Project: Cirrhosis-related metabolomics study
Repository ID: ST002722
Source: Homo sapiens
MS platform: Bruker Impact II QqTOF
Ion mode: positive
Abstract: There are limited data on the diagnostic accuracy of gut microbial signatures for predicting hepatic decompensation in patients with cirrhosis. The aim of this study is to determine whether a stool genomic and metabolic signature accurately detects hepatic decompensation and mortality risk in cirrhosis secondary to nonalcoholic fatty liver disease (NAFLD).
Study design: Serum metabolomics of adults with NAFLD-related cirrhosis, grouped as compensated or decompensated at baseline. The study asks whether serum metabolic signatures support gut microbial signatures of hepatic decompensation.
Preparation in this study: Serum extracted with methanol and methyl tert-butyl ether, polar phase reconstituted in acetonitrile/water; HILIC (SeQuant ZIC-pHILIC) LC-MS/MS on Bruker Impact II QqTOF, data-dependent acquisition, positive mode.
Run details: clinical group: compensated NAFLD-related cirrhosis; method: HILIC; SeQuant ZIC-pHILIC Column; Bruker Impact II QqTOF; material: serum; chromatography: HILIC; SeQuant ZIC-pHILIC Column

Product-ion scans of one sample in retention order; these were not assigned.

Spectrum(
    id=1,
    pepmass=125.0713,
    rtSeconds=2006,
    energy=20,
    mass_to_charge=[125.072],
    intensity=[100]
)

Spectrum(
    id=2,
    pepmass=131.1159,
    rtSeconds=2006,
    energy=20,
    mass_to_charge=[86.097],
    intensity=[100]
)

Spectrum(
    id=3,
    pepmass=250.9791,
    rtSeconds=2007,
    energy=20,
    mass_to_charge=[196.967,223.977,241.987],
    intensity=[56,100,97]
)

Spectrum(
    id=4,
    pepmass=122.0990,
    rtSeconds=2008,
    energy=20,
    mass_to_charge=[122.097],
    intensity=[100]
)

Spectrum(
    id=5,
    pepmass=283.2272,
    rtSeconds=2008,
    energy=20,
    mass_to_charge=[73.028],
    intensity=[100]
)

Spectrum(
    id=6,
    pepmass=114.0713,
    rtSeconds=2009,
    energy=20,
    mass_to_charge=[70.065],
    intensity=[100]
)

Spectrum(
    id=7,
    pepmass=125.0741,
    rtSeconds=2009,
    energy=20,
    mass_to_charge=[125.071],
    intensity=[100]
)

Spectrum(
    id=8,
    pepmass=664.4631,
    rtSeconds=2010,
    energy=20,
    mass_to_charge=[663.454],
    intensity=[100]
)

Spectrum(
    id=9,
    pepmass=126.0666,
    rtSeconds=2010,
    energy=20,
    mass_to_charge=[84.045],
    intensity=[100]
)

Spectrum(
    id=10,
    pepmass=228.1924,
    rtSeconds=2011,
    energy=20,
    mass_to_charge=[81.070,83.085,95.086,97.102],
    intensity=[47,42,100,41]
)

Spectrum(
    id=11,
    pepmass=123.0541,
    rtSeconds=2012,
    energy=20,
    mass_to_charge=[80.050,84.045],
    intensity=[92,100]
)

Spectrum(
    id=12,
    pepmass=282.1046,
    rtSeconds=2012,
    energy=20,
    mass_to_charge=[265.000],
    intensity=[100]
)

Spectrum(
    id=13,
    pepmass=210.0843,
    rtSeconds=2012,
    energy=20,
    mass_to_charge=[168.080],
    intensity=[100]
)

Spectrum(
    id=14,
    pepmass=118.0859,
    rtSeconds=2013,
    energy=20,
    mass_to_charge=[72.081],
    intensity=[100]
)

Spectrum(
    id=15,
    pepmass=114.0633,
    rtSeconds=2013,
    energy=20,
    mass_to_charge=[70.065,114.067],
    intensity=[100,74]
)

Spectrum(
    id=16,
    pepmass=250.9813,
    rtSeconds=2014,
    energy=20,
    mass_to_charge=[196.967,223.977,241.987],
    intensity=[36,100,83]
)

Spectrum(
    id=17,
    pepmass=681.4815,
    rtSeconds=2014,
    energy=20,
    mass_to_charge=[607.396,608.399,663.456,664.457,665.463],
    intensity=[20,11,100,49,18]
)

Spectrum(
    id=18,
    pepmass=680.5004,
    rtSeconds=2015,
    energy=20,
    mass_to_charge=[607.396,663.453,664.457,665.463],
    intensity=[19,100,52,14]
)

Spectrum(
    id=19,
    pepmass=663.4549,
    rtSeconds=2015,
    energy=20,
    mass_to_charge=[663.453],
    intensity=[100]
)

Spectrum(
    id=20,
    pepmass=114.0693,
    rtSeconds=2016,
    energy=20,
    mass_to_charge=[70.065,114.068],
    intensity=[100,96]
)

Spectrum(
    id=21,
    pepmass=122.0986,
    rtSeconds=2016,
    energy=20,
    mass_to_charge=[122.097],
    intensity=[100]
)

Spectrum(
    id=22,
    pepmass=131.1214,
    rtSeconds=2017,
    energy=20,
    mass_to_charge=[84.081,86.097,89.071],
    intensity=[20,100,21]
)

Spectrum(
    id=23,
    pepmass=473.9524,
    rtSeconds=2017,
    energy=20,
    mass_to_charge=[464.958,473.958],
    intensity=[66,100]
)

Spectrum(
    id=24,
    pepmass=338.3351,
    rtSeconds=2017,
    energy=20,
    mass_to_charge=[90.055],
    intensity=[100]
)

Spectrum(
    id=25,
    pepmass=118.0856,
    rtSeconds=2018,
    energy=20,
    mass_to_charge=[70.066,72.081],
    intensity=[12,100]
)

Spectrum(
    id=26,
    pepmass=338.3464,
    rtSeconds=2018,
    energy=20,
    mass_to_charge=[90.055],
    intensity=[100]
)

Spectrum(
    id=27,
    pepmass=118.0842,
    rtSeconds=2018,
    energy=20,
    mass_to_charge=[72.081],
    intensity=[100]
)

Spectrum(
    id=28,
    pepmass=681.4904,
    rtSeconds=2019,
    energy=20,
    mass_to_charge=[607.393,608.397,663.456,664.456,665.462],
    intensity=[20,10,100,57,20]
)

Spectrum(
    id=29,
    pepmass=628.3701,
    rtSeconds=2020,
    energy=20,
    mass_to_charge=[628.376],
    intensity=[100]
)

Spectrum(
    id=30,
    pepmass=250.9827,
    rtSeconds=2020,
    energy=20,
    mass_to_charge=[196.966,223.976,241.987],
    intensity=[58,100,70]
)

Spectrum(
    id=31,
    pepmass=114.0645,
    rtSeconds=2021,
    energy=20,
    mass_to_charge=[70.065,114.067],
    intensity=[100,81]
)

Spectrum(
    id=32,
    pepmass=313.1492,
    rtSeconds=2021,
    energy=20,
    mass_to_charge=[91.055,149.025,311.200],
    intensity=[100,33,32]
)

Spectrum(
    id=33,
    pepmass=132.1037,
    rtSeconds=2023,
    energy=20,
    mass_to_charge=[86.096],
    intensity=[100]
)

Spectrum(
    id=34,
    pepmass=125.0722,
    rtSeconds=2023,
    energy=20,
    mass_to_charge=[84.045,125.072],
    intensity=[49,100]
)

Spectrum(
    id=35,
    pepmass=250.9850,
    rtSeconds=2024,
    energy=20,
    mass_to_charge=[196.967,223.977,241.988,250.988],
    intensity=[73,100,82,50]
)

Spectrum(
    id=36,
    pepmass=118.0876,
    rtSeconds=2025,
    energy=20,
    mass_to_charge=[72.081],
    intensity=[100]
)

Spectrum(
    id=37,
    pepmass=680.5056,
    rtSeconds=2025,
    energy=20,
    mass_to_charge=[607.395,608.402,663.455,664.461,665.460],
    intensity=[29,14,100,53,13]
)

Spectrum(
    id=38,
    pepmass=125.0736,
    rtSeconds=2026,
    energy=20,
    mass_to_charge=[108.045,125.072],
    intensity=[69,100]
)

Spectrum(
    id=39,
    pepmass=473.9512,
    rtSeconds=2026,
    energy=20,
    mass_to_charge=[464.957,473.952],
    intensity=[97,100]
)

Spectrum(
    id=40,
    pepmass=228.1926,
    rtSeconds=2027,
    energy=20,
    mass_to_charge=[81.070,83.086,95.086],
    intensity=[42,46,100]
)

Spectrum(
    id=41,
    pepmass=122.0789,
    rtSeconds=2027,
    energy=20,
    mass_to_charge=[122.097],
    intensity=[100]
)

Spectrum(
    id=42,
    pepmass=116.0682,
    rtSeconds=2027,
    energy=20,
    mass_to_charge=[70.065,72.081,114.067],
    intensity=[52,100,18]
)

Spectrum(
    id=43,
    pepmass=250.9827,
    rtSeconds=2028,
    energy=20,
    mass_to_charge=[196.966,223.978,241.988],
    intensity=[46,100,72]
)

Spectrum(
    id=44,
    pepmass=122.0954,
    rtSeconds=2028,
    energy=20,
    mass_to_charge=[122.097],
    intensity=[100]
)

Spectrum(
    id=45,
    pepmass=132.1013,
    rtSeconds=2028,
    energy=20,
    mass_to_charge=[86.097],
    intensity=[100]
)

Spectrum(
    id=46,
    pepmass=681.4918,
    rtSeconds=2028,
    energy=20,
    mass_to_charge=[607.394,608.397,663.454,664.458,665.457],
    intensity=[18,11,100,58,14]
)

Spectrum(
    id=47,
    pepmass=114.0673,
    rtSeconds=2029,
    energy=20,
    mass_to_charge=[70.066,114.067],
    intensity=[81,100]
)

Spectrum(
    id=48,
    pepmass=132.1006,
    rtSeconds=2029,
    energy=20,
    mass_to_charge=[86.096],
    intensity=[100]
)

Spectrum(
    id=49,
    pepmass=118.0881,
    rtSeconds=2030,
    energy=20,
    mass_to_charge=[70.065,72.081],
    intensity=[14,100]
)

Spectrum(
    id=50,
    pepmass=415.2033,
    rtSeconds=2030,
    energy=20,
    mass_to_charge=[119.086],
    intensity=[100]
)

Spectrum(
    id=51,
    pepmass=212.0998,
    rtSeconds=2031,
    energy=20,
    mass_to_charge=[89.060,212.097],
    intensity=[98,100]
)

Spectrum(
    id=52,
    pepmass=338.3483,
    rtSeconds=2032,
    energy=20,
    mass_to_charge=[90.055],
    intensity=[100]
)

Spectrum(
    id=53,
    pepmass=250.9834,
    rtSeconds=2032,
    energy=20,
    mass_to_charge=[196.966,223.977,241.987,250.987],
    intensity=[79,100,80,73]
)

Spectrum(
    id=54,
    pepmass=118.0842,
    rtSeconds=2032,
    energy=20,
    mass_to_charge=[72.081],
    intensity=[100]
)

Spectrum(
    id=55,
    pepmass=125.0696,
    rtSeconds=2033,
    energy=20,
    mass_to_charge=[125.072],
    intensity=[100]
)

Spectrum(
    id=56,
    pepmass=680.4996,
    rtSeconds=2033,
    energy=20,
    mass_to_charge=[607.394,608.398,663.453,664.462,665.466],
    intensity=[18,12,100,44,13]
)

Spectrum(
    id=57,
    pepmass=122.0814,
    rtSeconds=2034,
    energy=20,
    mass_to_charge=[122.097],
    intensity=[100]
)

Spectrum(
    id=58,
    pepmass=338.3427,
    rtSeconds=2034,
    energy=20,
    mass_to_charge=[90.055,338.343],
    intensity=[100,86]
)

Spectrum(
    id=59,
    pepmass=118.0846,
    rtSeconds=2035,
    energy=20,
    mass_to_charge=[72.081],
    intensity=[100]
)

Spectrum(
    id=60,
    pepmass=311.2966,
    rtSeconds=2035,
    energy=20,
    mass_to_charge=[91.055,149.025],
    intensity=[100,46]
)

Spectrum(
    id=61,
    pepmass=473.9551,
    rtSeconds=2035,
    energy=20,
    mass_to_charge=[464.958,473.956],
    intensity=[100,84]
)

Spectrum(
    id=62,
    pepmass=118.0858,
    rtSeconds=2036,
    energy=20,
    mass_to_charge=[70.065,72.081],
    intensity=[13,100]
)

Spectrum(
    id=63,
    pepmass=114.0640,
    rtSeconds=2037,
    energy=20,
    mass_to_charge=[70.065,114.068],
    intensity=[100,78]
)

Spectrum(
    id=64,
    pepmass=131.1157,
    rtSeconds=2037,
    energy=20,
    mass_to_charge=[86.097],
    intensity=[100]
)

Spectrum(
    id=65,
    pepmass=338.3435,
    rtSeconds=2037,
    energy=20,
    mass_to_charge=[90.055,338.344],
    intensity=[92,100]
)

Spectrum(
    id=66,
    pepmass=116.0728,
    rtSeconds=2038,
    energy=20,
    mass_to_charge=[70.065,72.081],
    intensity=[37,100]
)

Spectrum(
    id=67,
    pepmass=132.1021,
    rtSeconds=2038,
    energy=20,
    mass_to_charge=[86.097],
    intensity=[100]
)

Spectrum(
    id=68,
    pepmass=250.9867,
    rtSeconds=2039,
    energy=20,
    mass_to_charge=[196.968,223.977,241.987,250.988],
    intensity=[58,100,89,50]
)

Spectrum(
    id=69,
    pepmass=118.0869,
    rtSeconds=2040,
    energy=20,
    mass_to_charge=[72.081],
    intensity=[100]
)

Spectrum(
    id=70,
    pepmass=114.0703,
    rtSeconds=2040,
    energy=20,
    mass_to_charge=[70.066,114.067],
    intensity=[100,78]
)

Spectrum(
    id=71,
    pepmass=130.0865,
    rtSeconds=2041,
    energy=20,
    mass_to_charge=[86.097],
    intensity=[100]
)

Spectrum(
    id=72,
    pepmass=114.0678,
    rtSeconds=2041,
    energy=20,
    mass_to_charge=[70.065,114.067],
    intensity=[100,96]
)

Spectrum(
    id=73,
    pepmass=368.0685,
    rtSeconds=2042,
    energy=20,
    mass_to_charge=[118.086],
    intensity=[100]
)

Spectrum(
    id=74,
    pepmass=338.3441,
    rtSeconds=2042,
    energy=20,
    mass_to_charge=[90.056],
    intensity=[100]
)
